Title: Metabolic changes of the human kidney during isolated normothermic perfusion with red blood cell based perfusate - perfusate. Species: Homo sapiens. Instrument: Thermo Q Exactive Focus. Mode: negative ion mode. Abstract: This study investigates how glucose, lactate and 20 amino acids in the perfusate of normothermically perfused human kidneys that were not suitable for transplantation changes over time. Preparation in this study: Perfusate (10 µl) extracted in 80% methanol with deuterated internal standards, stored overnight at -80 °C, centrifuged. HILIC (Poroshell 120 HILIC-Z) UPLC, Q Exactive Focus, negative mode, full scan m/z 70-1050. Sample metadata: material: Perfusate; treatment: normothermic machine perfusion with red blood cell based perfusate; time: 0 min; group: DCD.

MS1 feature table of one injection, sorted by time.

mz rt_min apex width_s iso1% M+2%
115.007 13.47 2.3e5 2 7 -
76.979 13.48 3.9e4 3 - -
151.061 13.48 3.6e4 5 - -
175.020 13.48 2.2e5 4 - -
119.070 13.48 3.8e4 4 - -
118.999 13.49 4.7e4 5 - -
115.007 13.51 2.4e5 3 - -
125.900 13.51 4.7e4 9 - -
76.979 13.53 3.1e4 3 - -
175.018 13.54 2.6e5 5 - -
119.069 13.54 5.3e4 5 - -
174.899 13.55 6.3e4 9 - -
115.007 13.55 2.6e5 5 - -
174.895 13.56 2.5e5 16 - -
140.971 13.56 3.9e4 14 - -
352.924 13.58 1.9e5 143 - -
187.097 13.58 3.5e4 40 - -
76.979 13.58 3.3e4 14 - -
140.973 13.59 3.3e4 3 - -
78.958 13.59 2.4e5 7 - -
175.019 13.60 2.5e5 33 - -
136.991 13.60 5.2e4 47 - -
175.016 13.62 2.0e5 2 - -
96.977 13.62 7.8e4 17 - -
351.923 13.62 2.1e5 131 - -
78.958 13.63 2.6e5 4 - -
164.011 13.63 4.0e4 17 - -
78.958 13.65 2.5e5 5 - -
156.894 13.65 3.6e4 36 - -
174.899 13.65 8.4e4 8 - -
199.957 13.65 3.1e4 68 - -
76.970 13.66 5.4e4 11 - -
125.899 13.69 3.9e4 8 - -
175.016 13.70 1.2e5 2 - -
111.000 13.71 5.8e4 53 - -
140.972 13.71 3.7e4 24 - -
78.958 13.71 2.5e5 7 - -
332.909 13.71 9.6e4 192 - -
175.016 13.73 2.0e5 3 - -
174.893 13.73 2.0e5 2 - -
272.924 13.73 1.1e5 152 - -
115.006 13.73 2.4e5 9 - -
130.060 13.73 3.6e4 9 - -
185.118 13.76 3.0e4 20 - -
78.958 13.77 2.6e5 5 - -
96.977 13.77 6.6e4 6 - -
174.899 13.78 6.6e4 3 - -
87.045 13.78 4.0e4 23 - -
115.007 13.80 2.5e5 11 - -
638.005 13.80 8.7e4 165 - -
125.900 13.81 4.3e4 9 - -
146.024 13.81 3.5e4 15 - -
76.979 13.83 3.3e4 10 - -
78.958 13.84 2.4e5 9 - -
76.970 13.84 5.1e4 6 - -
175.023 13.84 3.0e4 5 - -
125.900 13.85 3.7e4 6 - -
96.977 13.85 6.8e4 9 - -
111.020 13.87 4.3e4 121 - -
236.931 13.87 3.1e4 20 - -
151.061 13.88 3.3e4 8 - -
191.055 13.90 3.4e4 29 - -
174.892 13.91 2.0e5 4 - -
252.944 13.94 2.9e4 42 - -
125.900 13.95 4.1e4 7 - -
80.974 13.95 1.7e5 4 - -
175.016 13.96 2.0e5 2 - -
115.007 13.98 2.5e5 88 - -
78.958 13.98 2.4e5 4 - -
119.070 13.99 5.4e4 26 - -
96.977 14.01 6.9e4 2 - -
118.999 14.01 4.4e4 16 - -
76.970 14.02 5.8e4 7 - -
174.893 14.04 2.1e5 9 - -
96.977 14.04 6.3e4 3 - -
216.853 14.04 2.1e5 2 - -
78.958 14.05 2.4e5 3 - -
141.062 14.06 3.5e4 43 - -
92.034 14.07 2.1e5 92 - -
125.900 14.08 4.8e4 7 - -
174.910 14.08 2.9e4 4 - -
78.958 14.11 2.3e5 7 - -
174.895 14.12 2.2e5 8 - -
119.000 14.12 5.2e4 21 - -
174.892 14.13 1.5e5 2 - -
80.974 14.15 1.7e5 28 - -
125.900 14.15 4.5e4 7 - -
96.977 14.16 6.7e4 8 - -
98.967 14.16 4.7e4 102 - -
174.892 14.18 1.9e5 3 - -
118.999 14.18 4.3e4 4 - -
76.979 14.18 3.0e4 11 - -
88.988 14.19 1.9e5 13 - -
175.017 14.21 2.2e5 8 - -
172.088 14.22 3.4e4 47 - -
78.958 14.23 2.2e5 9 - -
174.893 14.23 2.2e5 5 - -
78.958 14.25 2.3e5 6 - -
76.979 14.26 3.2e4 5 - -
78.958 14.29 2.3e5 1 - -
158.939 14.29 2.0e5 2 - -
291.895 14.29 1.7e5 24 - -
406.840 14.29 4.7e4 24 - -
226.860 14.29 3.4e4 18 - -
272.887 14.29 1.9e5 164 - -
88.988 14.29 1.9e5 197 - -
276.886 14.29 6.4e4 9 - -
119.069 14.30 5.2e4 7 - -
76.970 14.31 5.7e4 23 - -
146.025 14.31 3.0e4 11 - -
466.014 14.32 3.6e4 6 - -
125.900 14.32 4.0e4 8 - -
156.895 14.32 3.1e4 2 - -
144.975 14.33 8.0e4 54 - -
78.958 14.34 2.4e5 4 - -
113.024 14.35 3.0e4 13 - -
174.893 14.36 2.0e5 2 - -
96.977 14.36 7.6e4 10 - -
140.986 14.36 7.0e4 86 - -
188.059 14.36 3.1e4 5 - -
175.019 14.37 1.9e5 1 - -
78.959 14.39 2.1e5 12 - -
174.908 14.40 4.1e4 8 - -
118.999 14.40 5.3e4 5 - -
175.005 14.40 4.3e4 13 - -
96.977 14.42 6.9e4 5 - -
119.070 14.43 4.8e4 5 - -
174.892 14.43 1.3e5 2 - -
119.001 14.45 4.7e4 5 - -
407.838 14.45 2.9e4 27 - -
92.034 14.49 2.2e5 21 - -
174.908 14.49 4.7e4 6 - -
175.018 14.51 2.1e5 10 - -
96.977 14.51 6.6e4 5 - -
119.069 14.51 5.2e4 7 - -
174.893 14.53 2.0e5 2 - -
105.019 14.53 1.3e5 69 - -
136.991 14.53 6.0e4 63 - -
118.999 14.53 4.2e4 4 - -
96.977 14.55 7.1e4 4 - -
76.970 14.55 6.0e4 9 - -
174.894 14.56 2.2e5 4 - -
119.000 14.56 5.2e4 6 - -
125.900 14.59 4.0e4 16 - -
156.893 14.62 3.5e4 11 - -
129.055 14.64 2.5e5 542 - -
175.019 14.64 2.1e5 8 - -
78.958 14.64 2.0e5 5 - -
119.070 14.64 5.4e4 5 - -
174.892 14.65 1.4e5 3 - -
96.977 14.65 7.3e4 4 - -
175.006 14.66 4.5e4 5 - -
80.974 14.68 1.5e5 170 - -
175.015 14.68 8.0e4 2 - -
174.894 14.70 2.0e5 7 - -
119.000 14.70 5.0e4 6 - -
119.070 14.71 4.3e4 3 - -
274.915 14.71 3.0e4 10 - -
78.958 14.72 2.1e5 10 - -
175.016 14.73 1.7e5 1 - -
76.970 14.74 5.8e4 3 - -
118.999 14.74 4.4e4 4 - -
125.900 14.74 3.7e4 5 - -
175.018 14.75 2.0e5 2 - -
78.959 14.78 1.4e5 3 - -
156.894 14.79 3.0e4 6 - -
216.853 14.80 7.5e4 2 - -
125.900 14.81 3.4e4 4 - -
78.958 14.81 2.0e5 11 - -
76.970 14.81 6.0e4 3 - -
174.895 14.82 2.0e5 4 - -
119.000 14.83 5.0e4 5 - -
216.853 14.85 7.3e4 2 - -
175.019 14.87 1.9e5 1 - -
78.958 14.87 1.9e5 4 - -
136.991 14.87 5.6e4 41 - -
156.893 14.87 3.2e4 8 - -
125.900 14.88 4.6e4 5 - -
274.915 14.88 3.0e4 6 - -
174.893 14.89 1.8e5 3 - -
583.974 14.89 5.6e4 158 17 -
96.977 14.90 7.5e4 16 - -
174.907 14.91 4.2e4 31 - -
174.894 14.92 2.0e5 5 - -
76.970 14.92 6.0e4 5 - -
119.000 14.93 5.1e4 7 - -
76.970 14.95 5.5e4 1 - -
125.900 14.96 3.7e4 4 - -
130.060 14.97 3.1e4 3 - -
78.958 14.98 1.9e5 3 - -
96.977 14.98 7.2e4 4 - -
76.970 14.98 5.5e4 2 - -
247.990 14.99 3.3e4 26 - -
175.020 15.00 1.7e5 4 - -
76.970 15.00 5.0e4 2 - -
125.900 15.00 3.5e4 6 - -
175.005 15.00 3.3e4 9 - -
78.958 15.01 2.0e5 10 - -
119.070 15.02 4.7e4 6 - -
294.831 15.03 1.0e5 2 - -
174.893 15.04 1.7e5 2 - -
96.977 15.07 8.1e4 5 - -
196.903 15.08 3.5e4 3 - -
156.895 15.08 3.0e4 9 - -
92.034 15.10 2.3e5 32 - -
78.958 15.10 1.8e5 6 - -
174.892 15.10 1.6e5 2 - -
111.000 15.10 5.6e4 81 - -
196.903 15.11 2.9e4 2 - -
175.020 15.12 1.6e5 4 - -
76.970 15.12 5.3e4 3 - -
119.070 15.12 4.2e4 6 - -
78.958 15.13 1.9e5 6 - -
130.060 15.13 2.9e4 5 - -
76.970 15.15 5.9e4 5 - -
115.003 15.15 3.3e4 9 - -
92.034 15.16 2.1e5 8 - -
125.900 15.16 3.4e4 6 - -
175.018 15.19 1.9e5 9 - -
119.069 15.19 5.6e4 9 - -
125.900 15.19 4.0e4 1 - -
196.903 15.20 3.0e4 3 - -
174.893 15.22 1.8e5 4 - -
118.999 15.22 4.9e4 9 - -
175.005 15.22 3.7e4 16 - -
187.097 15.23 3.0e4 7 - -
76.970 15.24 5.3e4 4 - -
125.900 15.24 3.2e4 7 - -
76.970 15.28 5.2e4 5 - -
214.859 15.28 3.5e4 3 - -
78.958 15.29 1.8e5 14 - -
294.831 15.29 6.4e4 5 - -
217.853 15.29 6.0e4 5 - -
174.895 15.29 1.9e5 8 - -
196.903 15.32 3.3e4 7 - -
174.892 15.32 1.5e5 4 - -
140.986 15.35 7.4e4 46 - -
196.903 15.40 3.5e4 5 - -
78.958 15.41 1.9e5 3 - -
76.970 15.42 5.5e4 2 - -
125.900 15.42 4.2e4 12 - -
115.007 15.45 2.1e5 17 - -
76.970 15.45 6.1e4 3 - -
175.019 15.48 1.7e5 2 - -
78.958 15.48 1.8e5 2 - -
78.958 15.50 1.8e5 6 - -
76.970 15.51 5.6e4 3 - -
125.900 15.51 4.0e4 5 - -
196.903 15.51 4.0e4 8 - -
175.005 15.54 3.8e4 14 - -
181.071 15.56 4.1e4 79 - -
156.894 15.56 3.3e4 13 - -
175.019 15.56 1.8e5 11 - -
216.853 15.57 1.5e5 2 - -
294.831 15.57 3.8e4 2 - -
217.853 15.58 3.2e4 1 - -
174.895 15.59 1.9e5 22 - -
175.005 15.61 3.9e4 11 - -
76.970 15.62 6.8e4 6 - -
78.958 15.62 1.9e5 14 - -
174.899 15.65 5.4e4 45 - -
174.893 15.66 1.6e5 4 - -
294.831 15.66 7.7e4 3 26 -
217.853 15.66 7.2e4 3 - -
118.999 15.66 4.9e4 4 - -
76.970 15.69 6.2e4 6 - -
196.903 15.69 4.4e4 10 - -
125.900 15.69 3.4e4 12 - -
115.007 15.70 2.0e5 8 - -
136.991 15.70 6.3e4 23 - -
96.977 15.72 8.8e4 43 - -
119.000 15.73 5.5e4 33 - -
140.986 15.74 8.8e4 32 - -
130.060 15.74 3.0e4 5 - -
125.900 15.75 3.2e4 3 - -
174.893 15.75 1.5e5 4 - -
175.017 15.75 1.5e5 4 - -
142.996 15.75 8.2e4 258 - -
118.999 15.75 4.2e4 5 - -
78.958 15.76 1.7e5 11 - -
217.853 15.79 1.1e5 3 - -
294.831 15.79 1.0e5 4 - -
214.859 15.79 4.1e4 3 - -
125.900 15.79 3.5e4 4 - -
295.831 15.79 3.5e4 2 - -
156.894 15.79 3.2e4 13 - -
175.016 15.81 1.4e5 3 - -
115.007 15.82 2.1e5 6 - -
125.900 15.84 3.2e4 2 - -
78.958 15.84 1.7e5 7 - -
125.900 15.86 3.9e4 9 - -
119.069 15.88 5.7e4 24 - -
78.958 15.89 1.9e5 10 - -
130.060 15.90 3.4e4 3 - -
196.903 15.91 5.3e4 19 - -
76.970 15.94 6.2e4 16 - -
174.907 15.95 3.9e4 10 - -
175.006 15.95 3.5e4 13 - -
92.034 15.96 2.4e5 51 - -
115.007 15.96 1.9e5 7 - -
174.893 15.96 1.5e5 9 - -
118.999 15.96 4.7e4 19 - -
175.005 15.96 3.7e4 19 - -
96.977 15.97 8.0e4 16 - -
183.130 15.97 1.5e5 23 - -
185.140 16.02 7.2e4 25 - -
174.893 16.02 1.4e5 9 - -
78.959 16.02 1.1e5 2 - -
131.082 16.03 8.9e4 36 - -
140.120 16.03 5.2e4 24 - -
78.958 16.05 1.8e5 13 - -
272.882 16.05 6.4e4 4 - -
387.997 16.05 3.6e4 14 - -
78.958 16.06 1.4e5 1 - -
156.894 16.06 3.1e4 22 - -
175.004 16.08 3.4e4 4 - -
76.970 16.09 6.2e4 7 - -
115.003 16.09 3.2e4 31 - -
76.970 16.14 6.4e4 5 - -
130.060 16.14 3.0e4 28 - -
92.034 16.15 2.3e5 7 - -
115.007 16.17 1.9e5 17 - -
175.006 16.20 3.3e4 11 - -
174.893 16.20 1.3e5 5 - -
173.104 16.20 4.5e4 32 - -
174.907 16.20 3.5e4 13 - -
78.958 16.21 1.6e5 9 - -
78.958 16.23 1.5e5 5 - -
174.012 16.23 6.4e4 356 - -
76.970 16.24 5.5e4 5 - -
136.991 16.25 6.8e4 18 - -
146.101 16.28 4.1e4 44 - -
76.970 16.29 6.2e4 2 - -
125.900 16.29 3.4e4 12 - -
78.958 16.29 1.5e5 5 - -
92.034 16.30 2.3e5 10 - -
119.000 16.32 5.2e4 9 - -
174.899 16.33 4.3e4 14 - -
76.970 16.35 6.2e4 13 - -
78.958 16.36 1.7e5 8 - -
119.070 16.40 5.0e4 7 - -
105.019 16.41 1.4e5 124 - -
174.906 16.44 3.1e4 3 - -
119.000 16.45 5.4e4 12 - -
174.895 16.46 1.6e5 12 - -
151.040 16.46 3.9e4 504 - -
103.040 16.48 1.4e5 375 - -
115.007 16.48 2.0e5 21 6 -
78.958 16.48 1.5e5 14 - -
174.893 16.50 1.2e5 3 - -
175.017 16.50 1.3e5 7 - -
119.069 16.52 5.6e4 7 - -
174.899 16.52 4.4e4 8 - -
125.900 16.53 3.5e4 14 - -
130.060 16.55 3.1e4 8 - -
174.895 16.56 1.5e5 10 - -
119.001 16.56 4.2e4 3 - -
76.970 16.57 6.2e4 5 - -
174.893 16.58 1.2e5 5 - -
78.958 16.59 1.6e5 13 - -
125.900 16.59 3.4e4 5 - -
174.908 16.60 2.9e4 8 - -
78.958 16.61 9.2e4 1 - -
76.970 16.61 5.9e4 1 - -
119.070 16.61 5.1e4 6 - -
88.040 16.61 3.4e4 100 - -
76.970 16.66 6.0e4 5 - -
187.097 16.66 3.2e4 164 - -
92.034 16.67 2.4e5 17 - -
136.991 16.67 6.6e4 60 - -
130.060 16.67 3.2e4 8 - -
175.019 16.70 1.5e5 15 - -
78.958 16.70 1.6e5 5 - -
115.007 16.72 2.0e5 18 5 -
76.970 16.72 6.2e4 1 - -
78.958 16.73 1.5e5 6 - -
174.895 16.77 1.5e5 5 - -
119.000 16.77 5.2e4 5 - -
76.970 16.79 6.5e4 5 - -
105.019 16.80 1.5e5 35 - -
175.015 16.84 7.3e4 2 - -
78.958 16.85 1.5e5 3 - -
174.893 16.87 1.2e5 9 - -
174.899 16.88 4.6e4 43 - -
175.018 16.89 1.5e5 6 - -
174.906 16.89 3.3e4 7 - -
217.853 16.90 5.0e4 6 - -
174.895 16.91 1.4e5 1 - -
130.060 16.91 3.0e4 14 - -
119.069 16.93 5.6e4 4 - -
119.001 16.95 5.5e4 6 - -
125.900 16.95 3.5e4 14 - -
78.958 16.99 1.5e5 9 - -
175.020 17.00 8.9e4 3 - -
92.034 17.02 2.5e5 22 - -
228.008 17.02 2.9e4 6 - -
115.007 17.03 2.0e5 11 - -
175.018 17.04 1.4e5 5 - -
78.958 17.04 8.0e4 2 - -
119.070 17.06 5.5e4 8 - -
